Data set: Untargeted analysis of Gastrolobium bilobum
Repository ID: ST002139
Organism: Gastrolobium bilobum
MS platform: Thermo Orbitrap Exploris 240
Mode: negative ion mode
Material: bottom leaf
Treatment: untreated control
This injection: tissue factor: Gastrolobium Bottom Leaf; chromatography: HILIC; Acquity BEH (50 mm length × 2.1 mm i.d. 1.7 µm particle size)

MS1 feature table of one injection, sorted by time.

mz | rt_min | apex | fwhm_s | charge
357.0593 | 0.32 | 4.8e4 | 3 | -
236.0412 | 0.32 | 1.8e5 | 1 | -
209.0222 | 0.32 | 1.5e5 | 1 | -
128.9596 | 0.32 | 1.5e5 | 9 | -
113.0244 | 0.32 | 1.1e5 | 1 | -
287.0384 | 0.32 | 7.1e4 | 2 | -
339.1999 | 0.32 | 5.0e4 | 2 | -
355.1583 | 0.32 | 5.0e4 | 1 | -
419.2288 | 0.32 | 4.9e4 | 2 | -
232.9313 | 0.33 | 5.8e5 | 7 | 1
118.9925 | 0.33 | 2.7e5 | 6 | -
237.0616 | 0.33 | 1.8e5 | 2 | -
101.9338 | 0.33 | 1.5e5 | 4 | -
254.0518 | 0.33 | 1.4e5 | 1 | -
188.9418 | 0.33 | 7.5e4 | 4 | -
187.0249 | 0.33 | 6.9e4 | 1 | -
211.0192 | 0.33 | 5.9e4 | 1 | -
236.9529 | 0.33 | 5.5e4 | 3 | -
187.9418 | 0.33 | 5.5e5 | 7 | -
157.0506 | 0.33 | 4.1e5 | 3 | 1
229.9372 | 0.33 | 2.8e5 | 7 | -
335.0774 | 0.33 | 2.0e5 | 2 | 1
227.0328 | 0.33 | 1.7e5 | 1 | -
194.9058 | 0.33 | 1.4e5 | 3 | -
382.1356 | 0.33 | 9.6e4 | 1 | -
290.0752 | 0.33 | 8.3e4 | 2 | -
191.0561 | 0.33 | 6.9e4 | 6 | -
293.1762 | 0.33 | 6.3e4 | 4 | -
325.1843 | 0.33 | 1.6e5 | 3 | 1
233.9295 | 0.33 | 1.6e5 | 7 | -
153.8686 | 0.33 | 6.3e4 | 3 | -
208.9858 | 0.33 | 6.0e4 | 5 | -
273.8913 | 0.33 | 5.8e4 | 2 | -
119.9470 | 0.33 | 5.6e4 | 7 | -
113.0608 | 0.33 | 5.2e4 | 2 | -
258.9914 | 0.33 | 5.0e4 | 2 | -
352.0674 | 0.33 | 2.0e5 | 3 | 1
325.0485 | 0.33 | 7.4e4 | 2 | -
196.0098 | 0.33 | 6.7e4 | 1 | -
361.0889 | 0.33 | 6.3e4 | 2 | -
282.0467 | 0.33 | 5.5e4 | 1 | -
173.0819 | 0.34 | 5.6e5 | 3 | -
289.0718 | 0.34 | 4.5e5 | 3 | -
299.0903 | 0.34 | 3.2e5 | 1 | 1
247.0072 | 0.34 | 1.2e5 | 1 | -
305.0492 | 0.34 | 8.6e4 | 1 | -
297.1376 | 0.34 | 6.1e4 | 3 | -
326.9035 | 0.34 | 5.0e4 | 1 | -
164.0353 | 0.34 | 7.1e4 | 2 | -
335.8909 | 0.34 | 5.4e4 | 5 | -
101.9415 | 0.34 | 4.9e4 | 4 | -
117.0557 | 0.34 | 1.2e5 | 1 | -
57.9757 | 0.34 | 6.1e4 | 7 | -
228.9941 | 0.34 | 4.4e5 | 7 | -
377.1066 | 0.34 | 2.1e5 | 1 | -
311.1687 | 0.34 | 2.0e5 | 3 | 1
181.0143 | 0.34 | 1.0e5 | 1 | -
510.0888 | 0.35 | 2.1e5 | 3 | 1
97.0659 | 0.35 | 8.3e4 | 1 | -
174.0852 | 0.35 | 7.0e4 | 2 | -
257.9838 | 0.35 | 4.7e4 | 4 | -
268.0311 | 0.35 | 1.3e5 | 2 | -
297.1530 | 0.35 | 1.0e5 | 3 | -
319.0282 | 0.35 | 9.0e4 | 2 | -
314.0131 | 0.35 | 8.8e4 | 3 | -
241.0120 | 0.35 | 6.8e4 | 1 | -
415.1974 | 0.35 | 5.0e5 | 2 | 1
405.1684 | 0.35 | 9.4e4 | 2 | 1
389.1240 | 0.35 | 7.2e4 | 1 | -
432.1871 | 0.36 | 5.4e5 | 2 | 1
137.0244 | 0.36 | 4.8e4 | 1 | -
447.0933 | 0.36 | 5.9e5 | 3 | 1
176.0645 | 0.36 | 1.6e5 | 3 | -
287.0020 | 0.36 | 1.1e5 | 6 | -
483.1848 | 0.36 | 8.6e4 | 2 | 1
173.0091 | 0.36 | 7.1e4 | 2 | -
299.0777 | 0.36 | 5.8e4 | 3 | -
362.0732 | 0.36 | 1.3e5 | 1 | -
412.1823 | 0.36 | 6.0e4 | 1 | -
171.8316 | 0.36 | 5.4e4 | 4 | -
464.1775 | 0.36 | 5.2e4 | 4 | -
167.8367 | 0.37 | 6.5e4 | 4 | -
136.8630 | 0.37 | 8.6e4 | 6 | -
143.0350 | 0.37 | 5.3e4 | 3 | -
84.9512 | 0.37 | 5.0e4 | 2 | -
71.0138 | 0.37 | 2.1e5 | 2 | -
439.1610 | 0.37 | 2.0e5 | 2 | 1
424.1358 | 0.37 | 1.9e5 | 2 | -
502.1569 | 0.37 | 1.8e5 | 2 | 1
320.0734 | 0.37 | 4.7e4 | 1 | -
93.0079 | 0.37 | 4.1e5 | 3 | -
386.1205 | 0.37 | 4.8e4 | 2 | -
421.1643 | 0.38 | 3.2e5 | 2 | 1
499.1798 | 0.38 | 3.0e5 | 2 | 1
261.0228 | 0.38 | 1.4e5 | 2 | -
469.1713 | 0.38 | 1.3e5 | 2 | 1
82.9541 | 0.38 | 1.1e5 | 2 | -
517.2656 | 0.38 | 7.5e4 | 1 | -
532.1672 | 0.38 | 7.4e4 | 2 | -
230.0282 | 0.38 | 6.1e4 | 2 | -
244.9757 | 0.38 | 5.8e4 | 2 | -
361.1407 | 0.38 | 5.6e4 | 2 | -
485.2005 | 0.38 | 2.8e5 | 2 | 1
129.0193 | 0.38 | 1.1e5 | 2 | -
101.0608 | 0.38 | 9.2e4 | 2 | -
531.2447 | 0.38 | 8.3e4 | 1 | -
329.0879 | 0.38 | 5.3e4 | 1 | -
469.1500 | 0.38 | 5.2e4 | 1 | -
407.1841 | 0.38 | 2.5e5 | 2 | 1
501.1972 | 0.38 | 8.2e4 | 1 | -
147.0299 | 0.38 | 7.8e4 | 3 | -
487.2188 | 0.38 | 4.8e4 | 2 | -
166.0509 | 0.38 | 3.6e5 | 4 | 1
193.0354 | 0.39 | 1.7e5 | 2 | -
346.0780 | 0.39 | 9.1e4 | 2 | -
210.0255 | 0.39 | 1.1e5 | 5 | -
134.8652 | 0.39 | 2.1e5 | 5 | -
129.9758 | 0.39 | 1.3e5 | 7 | -
393.1322 | 0.39 | 1.2e5 | 1 | -
471.1486 | 0.39 | 1.1e5 | 1 | -
82.9719 | 0.39 | 4.7e4 | 4 | -
403.1610 | 0.40 | 3.3e5 | 1 | 1
346.1145 | 0.40 | 2.6e5 | 1 | 1
319.1664 | 0.40 | 1.0e5 | 2 | -
275.9061 | 0.40 | 6.6e4 | 5 | -
199.9813 | 0.40 | 6.5e4 | 2 | -
363.1048 | 0.40 | 1.0e5 | 1 | -
488.1773 | 0.40 | 9.1e4 | 2 | -
175.9812 | 0.40 | 7.9e4 | 5 | -
185.8656 | 0.40 | 1.3e5 | 4 | -
289.1041 | 0.40 | 1.1e5 | 2 | -
169.8340 | 0.40 | 1.1e5 | 2 | -
141.8681 | 0.40 | 8.3e4 | 2 | -
307.1035 | 0.40 | 7.0e4 | 1 | -
377.1818 | 0.40 | 1.2e5 | 1 | -
182.0458 | 0.40 | 8.3e4 | 1 | -
355.0758 | 0.40 | 7.6e4 | 1 | -
363.1198 | 0.41 | 3.4e5 | 3 | -
163.0401 | 0.41 | 1.5e5 | 2 | -
196.8533 | 0.41 | 1.1e5 | 1 | -
207.0662 | 0.41 | 8.0e4 | 3 | -
187.0612 | 0.41 | 8.0e4 | 3 | -
171.0663 | 0.41 | 6.6e4 | 1 | -
143.8652 | 0.41 | 6.6e4 | 1 | -
173.0456 | 0.41 | 5.8e4 | 2 | -
255.8222 | 0.41 | 5.1e5 | 1 | -
257.8192 | 0.41 | 5.0e5 | 1 | -
213.8836 | 0.41 | 2.4e5 | 1 | -
259.8161 | 0.41 | 1.7e5 | 1 | -
292.8963 | 0.41 | 1.5e5 | 8 | -
297.8692 | 0.41 | 1.2e5 | 1 | -
194.8557 | 0.41 | 1.2e5 | 1 | -
188.8947 | 0.41 | 9.4e4 | 3 | -
366.8572 | 0.41 | 8.9e4 | 1 | -
229.9011 | 0.41 | 7.5e4 | 2 | -
249.1530 | 0.41 | 6.9e4 | 1 | -
212.8847 | 0.41 | 4.0e5 | 2 | -
287.0885 | 0.41 | 2.8e5 | 1 | -
186.8976 | 0.41 | 2.5e5 | 2 | -
197.8079 | 0.41 | 2.1e5 | 2 | -
261.8925 | 0.41 | 1.5e5 | 1 | -
299.8663 | 0.41 | 1.1e5 | 1 | -
199.8050 | 0.41 | 8.9e4 | 1 | -
383.8480 | 0.41 | 6.9e4 | 1 | -
153.8686 | 0.41 | 5.7e4 | 4 | -
301.8630 | 0.41 | 5.4e4 | 1 | -
222.8299 | 0.41 | 2.4e5 | 1 | -
382.1620 | 0.41 | 2.3e5 | 2 | 1
224.8270 | 0.41 | 2.1e5 | 1 | -
226.8241 | 0.41 | 8.2e4 | 2 | -
122.8945 | 0.41 | 6.2e4 | 1 | -
426.1155 | 0.42 | 5.7e5 | 2 | 1
231.0372 | 0.42 | 3.6e5 | 1 | -
168.8871 | 0.42 | 1.7e5 | 2 | -
208.0323 | 0.42 | 1.0e5 | 1 | -
170.8842 | 0.42 | 6.1e4 | 4 | -
326.0728 | 0.42 | 5.9e4 | 2 | -
320.0989 | 0.42 | 5.3e4 | 1 | -
168.0414 | 0.42 | 3.4e5 | 1 | -
316.9210 | 0.42 | 1.2e5 | 6 | -
410.1664 | 0.42 | 7.9e4 | 2 | -
197.8523 | 0.42 | 7.6e4 | 2 | -
494.2242 | 0.42 | 5.8e4 | 3 | -
184.0324 | 0.42 | 8.3e4 | 7 | -
251.8458 | 0.42 | 2.3e5 | 6 | -
204.9320 | 0.42 | 1.3e5 | 6 | -
233.8786 | 0.42 | 1.1e5 | 6 | -
303.0833 | 0.42 | 1.1e5 | 2 | -
197.9066 | 0.42 | 8.1e4 | 6 | -
161.0819 | 0.42 | 6.2e4 | 1 | -
231.9241 | 0.42 | 6.1e4 | 1 | -
299.8922 | 0.43 | 1.2e5 | 2 | -
159.9192 | 0.43 | 1.1e5 | 4 | -
237.0364 | 0.43 | 1.0e5 | 4 | -
276.8679 | 0.43 | 4.0e5 | 6 | -
282.9023 | 0.43 | 2.3e5 | 2 | -
290.9084 | 0.43 | 1.2e5 | 5 | -
211.9214 | 0.43 | 8.1e4 | 4 | -
206.9101 | 0.43 | 7.7e4 | 5 | -
234.8556 | 0.43 | 6.0e4 | 1 | -
